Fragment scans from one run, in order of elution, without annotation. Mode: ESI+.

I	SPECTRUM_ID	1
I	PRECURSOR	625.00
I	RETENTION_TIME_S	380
                M/Z  relative abundance
           149.0237                 100
           493.1690                  68
           207.0657                  63
           265.1078                  52
           453.1164                  51
           557.2960                  44
           305.1010                  31
           461.1435                  30
           123.0807                  24
           121.0289                  22
           247.0585                  20
           112.1124                  17
           181.0847                  16
           494.1729                  14

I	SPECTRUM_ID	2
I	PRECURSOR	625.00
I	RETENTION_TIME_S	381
                M/Z  relative abundance
           149.0237                 100
           493.1688                  55
           207.0658                  53
           453.1163                  42
           265.1078                  37
           395.0738                  30
           121.0286                  27
           305.1002                  24
           557.2956                  17
           461.1425                  14
           247.0583                  14
           123.0807                  14
           494.1720                  12
           112.1124                  10

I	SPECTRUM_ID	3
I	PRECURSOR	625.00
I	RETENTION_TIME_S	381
                M/Z  relative abundance
           149.0239                 100
           395.0742                  46
           207.0659                  46
           493.1692                  44
           453.1163                  31
           121.0290                  29
           265.1080                  28
           305.1003                  17
           247.0587                  10
           494.1728                   9
           123.0810                   9
           396.0778                   9
           150.0274                   8
           557.2991                   7

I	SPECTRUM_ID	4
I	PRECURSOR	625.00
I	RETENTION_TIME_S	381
                M/Z  relative abundance
           149.0239                 100
           395.0746                  61
           207.0660                  41
           493.1693                  38
           121.0290                  32
           265.1082                  23
           453.1167                  22
           305.1007                  13
           396.0781                  12
           150.0274                   8
           494.1735                   8
           123.0810                   8
           247.0587                   7
           411.0400                   6

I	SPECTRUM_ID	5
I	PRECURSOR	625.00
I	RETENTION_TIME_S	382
                M/Z  relative abundance
           149.0239                 100
           395.0743                  67
           207.0659                  41
           121.0289                  34
           493.1691                  33
           265.1082                  22
           453.1166                  16
           396.0781                  13
           305.1009                  10
           150.0275                   8
           494.1730                   7
           123.0812                   7
           411.0400                   7
           247.0586                   5

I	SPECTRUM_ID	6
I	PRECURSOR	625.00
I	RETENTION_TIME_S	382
                M/Z  relative abundance
           149.0237                 100
           395.0740                  61
           207.0657                  39
           121.0288                  34
           493.1686                  32
           265.1080                  21
           453.1164                  12
           396.0775                  12
           123.0807                   9
           305.1006                   8
           150.0269                   8
           411.0394                   7
           494.1722                   6
           151.0327                   6

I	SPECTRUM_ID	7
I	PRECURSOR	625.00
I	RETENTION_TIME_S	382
                M/Z  relative abundance
           149.0239                 100
           395.0745                  50
           207.0661                  39
           121.0289                  33
           493.1694                  30
           265.1083                  21
           123.0807                  12
           453.1165                  11
           396.0779                   9
           151.0329                   9
           150.0273                   8
           112.1122                   7
           411.0400                   7
           305.1001                   7

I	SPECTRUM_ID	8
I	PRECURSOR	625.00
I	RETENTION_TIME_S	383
                M/Z  relative abundance
           149.0239                 100
           207.0660                  42
           395.0742                  35
           121.0289                  31
           493.1692                  31
           265.1080                  27
           123.0809                  18
           453.1164                  16
           151.0329                  14
           112.1125                  12
           293.1729                  11
           181.0845                  11
           423.2349                  11
           305.0999                  10

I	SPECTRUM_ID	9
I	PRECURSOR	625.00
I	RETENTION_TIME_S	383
                M/Z  relative abundance
           149.0238                 100
           207.0662                  50
           493.1689                  47
           265.1079                  38
           123.0810                  33
           453.1161                  28
           121.0287                  27
           395.0741                  20
           293.1729                  19
           112.1126                  18
           151.0330                  18
           181.0849                  18
           365.1950                  18
           305.1004                  17

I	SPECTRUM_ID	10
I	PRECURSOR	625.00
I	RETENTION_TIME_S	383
                M/Z  relative abundance
           149.0239                 100
           493.1688                  91
           207.0658                  66
           265.1082                  62
           123.0807                  47
           453.1165                  39
           365.1945                  33
           112.1125                  29
           293.1727                  28
           335.1835                  28
           181.0841                  26
           179.1063                  23
           305.1007                  23
           423.2345                  23

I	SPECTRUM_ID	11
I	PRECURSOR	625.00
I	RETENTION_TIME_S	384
                M/Z  relative abundance
           493.1689                 100
           149.0239                  54
           265.1083                  54
           207.0657                  44
           123.0809                  34
           365.1939                  31
           494.1724                  21
           112.1124                  21
           335.1835                  20
           453.1167                  20
           181.0847                  19
           293.1729                  18
           439.2340                  17
           195.1002                  16

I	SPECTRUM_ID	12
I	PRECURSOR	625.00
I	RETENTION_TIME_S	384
                M/Z  relative abundance
           493.1688                 100
           265.1083                  47
           149.0240                  34
           207.0660                  32
           365.1943                  24
           123.0809                  22
           494.1729                  21
           112.1128                  14
           497.1425                  14
           335.1841                  13
           181.0845                  12
           293.1726                  11
           367.2087                  10
           423.2336                  10

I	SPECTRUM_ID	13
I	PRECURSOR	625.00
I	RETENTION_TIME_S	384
                M/Z  relative abundance
           493.1688                 100
           265.1082                  45
           207.0660                  27
           149.0241                  27
           497.1431                  23
           494.1724                  22
           365.1945                  20
           123.0809                  17
           112.1126                  11
           181.0846                  10
           335.1841                   9
           441.2127                   9
           195.1000                   8
           293.1726                   8

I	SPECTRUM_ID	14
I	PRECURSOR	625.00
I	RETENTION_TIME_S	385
                M/Z  relative abundance
           493.1689                 100
           265.1080                  48
           497.1428                  36
           149.0239                  27
           207.0659                  26
           494.1726                  22
           365.1946                  17
           123.0811                  15
           251.0923                  11
           112.1123                  10
           181.0849                   9
           441.2108                   8
           423.2334                   8
           498.1466                   8

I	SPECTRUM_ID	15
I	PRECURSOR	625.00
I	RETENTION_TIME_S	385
                M/Z  relative abundance
           493.1686                 100
           497.1426                  54
           265.1076                  49
           149.0241                  31
           207.0658                  26
           494.1719                  22
           123.0807                  15
           251.0924                  15
           365.1937                  13
           498.1460                  13
           112.1122                  10
           181.0841                   9
           293.1720                   8
           193.0501                   8

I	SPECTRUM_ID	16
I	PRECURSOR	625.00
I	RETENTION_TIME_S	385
                M/Z  relative abundance
           493.1689                 100
           497.1426                  78
           265.1078                  56
           149.0238                  39
           207.0661                  30
           251.0927                  22
           494.1724                  21
           498.1458                  18
           123.0804                  17
           112.1126                  11
           365.1935                  11
           181.0844                  11
           601.3217                  10
           423.2334                   9

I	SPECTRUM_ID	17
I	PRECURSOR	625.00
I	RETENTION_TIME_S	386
                M/Z  relative abundance
           497.1424                 100
           493.1685                  96
           265.1077                  65
           149.0236                  49
           207.0657                  37
           251.0924                  30
           601.3215                  30
           498.1465                  23
           123.0808                  21
           494.1722                  21
           181.0844                  15
           112.1123                  14
           365.1941                  13
           423.2341                  12

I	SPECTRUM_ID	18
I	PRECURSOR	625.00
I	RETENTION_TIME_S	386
                M/Z  relative abundance
           497.1428                 100
           493.1692                  74
           265.1079                  56
           601.3214                  50
           149.0238                  47
           207.0659                  34
           251.0930                  30
           498.1461                  22
           123.0809                  22
           112.1125                  16
           494.1727                  15
           181.0847                  14
           602.3255                  14
           423.2334                  13

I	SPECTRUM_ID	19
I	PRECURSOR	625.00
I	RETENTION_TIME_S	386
                M/Z  relative abundance
           497.1419                 100
           601.3203                  77
           493.1688                  61
           265.1077                  53
           149.0238                  49
           207.0662                  39
           251.0926                  30
           123.0807                  28
           498.1458                  22
           602.3232                  21
           181.0844                  19
           112.1126                  19
           293.1730                  16
           423.2316                  16

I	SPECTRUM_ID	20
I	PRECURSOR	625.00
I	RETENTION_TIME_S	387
                M/Z  relative abundance
           497.1427                 100
           601.3205                  89
           493.1695                  58
           149.0238                  57
           265.1080                  54
           207.0660                  47
           123.0807                  34
           251.0921                  29
           602.3246                  26
           181.0842                  23
           498.1462                  23
           112.1125                  22
           335.1831                  21
           423.2347                  21

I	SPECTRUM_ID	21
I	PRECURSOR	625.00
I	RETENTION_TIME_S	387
                M/Z  relative abundance
           497.1422                 100
           601.3206                  73
           149.0237                  62
           493.1692                  57
           265.1078                  53
           207.0658                  50
           123.0806                  40
           251.0922                  30
           181.0848                  26
           112.1124                  25
           335.1835                  24
           423.2336                  23
           498.1460                  22
           365.1952                  22

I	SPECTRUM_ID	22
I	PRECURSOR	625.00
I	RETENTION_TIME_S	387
                M/Z  relative abundance
           497.1428                 100
           493.1690                  62
           149.0238                  55
           207.0663                  48
           265.1082                  45
           123.0808                  37
           601.3212                  37
           251.0938                  28
           181.0841                  23
           498.1462                  22
           112.1126                  21
           335.1837                  21
           193.0504                  21
           423.2331                  20

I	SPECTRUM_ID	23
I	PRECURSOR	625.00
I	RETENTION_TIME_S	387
                M/Z  relative abundance
           497.1423                 100
           493.1690                  70
           149.0239                  59
           265.1078                  50
           207.0658                  48
           123.0809                  35
           251.0914                  24
           498.1457                  23
           112.1126                  22
           181.0844                  22
           193.0499                  21
           423.2355                  20
           365.1934                  19
           335.1832                  18

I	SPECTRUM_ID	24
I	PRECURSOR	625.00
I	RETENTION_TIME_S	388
                M/Z  relative abundance
           497.1429                 100
           493.1689                  79
           149.0237                  59
           265.1082                  53
           207.0661                  53
           123.0808                  40
           251.0920                  25
           365.1944                  25
           423.2350                  23
           112.1127                  23
           181.0850                  22
           498.1467                  22
           193.0503                  20
           379.2092                  18

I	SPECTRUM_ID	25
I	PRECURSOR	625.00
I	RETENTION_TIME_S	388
                M/Z  relative abundance
           497.1421                 100
           493.1689                  85
           149.0237                  63
           207.0660                  61
           265.1080                  54
           123.0806                  47
           365.1941                  34
           181.0848                  28
           251.0922                  25
           423.2345                  25
           112.1123                  23
           351.2143                  21
           335.1824                  21
           195.1005                  21

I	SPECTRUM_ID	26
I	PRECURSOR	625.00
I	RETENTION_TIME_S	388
                M/Z  relative abundance
           493.1689                 100
           497.1432                  99
           149.0239                  85
           207.0658                  84
           123.0807                  72
           265.1088                  71
           365.1953                  51
           569.1273                  42
           181.0843                  39
           423.2342                  37
           112.1127                  36
           379.2093                  33
           351.2133                  31
           335.1840                  30

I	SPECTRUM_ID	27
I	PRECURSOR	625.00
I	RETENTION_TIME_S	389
                M/Z  relative abundance
           207.0660                 100
           149.0237                  92
           569.1271                  88
           493.1689                  88
           123.0807                  76
           265.1080                  70
           497.1427                  69
           365.1942                  52
           181.0847                  46
           112.1126                  43
           423.2339                  42
           349.1977                  36
           195.0996                  36
           335.1837                  35

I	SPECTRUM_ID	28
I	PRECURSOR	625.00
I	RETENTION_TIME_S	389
                M/Z  relative abundance
           569.1271                 100
           207.0659                 100
           149.0238                  85
           265.1087                  69
           493.1688                  67
           123.0808                  67
           181.0843                  43
           365.1951                  42
           497.1422                  40
           112.1126                  38
           423.2335                  35
           349.1973                  33
           421.2189                  33
           123.0418                  30

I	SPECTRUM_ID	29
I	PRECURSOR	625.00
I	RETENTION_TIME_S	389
                M/Z  relative abundance
           207.0661                 100
           149.0237                  99
           569.1270                  91
           265.1080                  76
           123.0806                  65
           493.1699                  55
           461.1437                  48
           181.0842                  42
           112.1124                  38
           497.1427                  34
           423.2349                  34
           365.1947                  34
           123.0419                  33
           455.2259                  33

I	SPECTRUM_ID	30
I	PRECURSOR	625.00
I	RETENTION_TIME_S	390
                M/Z  relative abundance
           207.0664                 100
           149.0240                  99
           265.1081                  88
           461.1430                  73
           569.1277                  61
           123.0811                  60
           493.1694                  40
           455.2262                  40
           329.1370                  38
           497.1430                  37
           181.0842                  36
           112.1126                  34
           179.1062                  31
           423.2353                  31

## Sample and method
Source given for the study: cover crops
This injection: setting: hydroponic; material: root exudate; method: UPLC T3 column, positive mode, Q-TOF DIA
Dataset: CoverCrop RootExudates LCMS/MS DIA
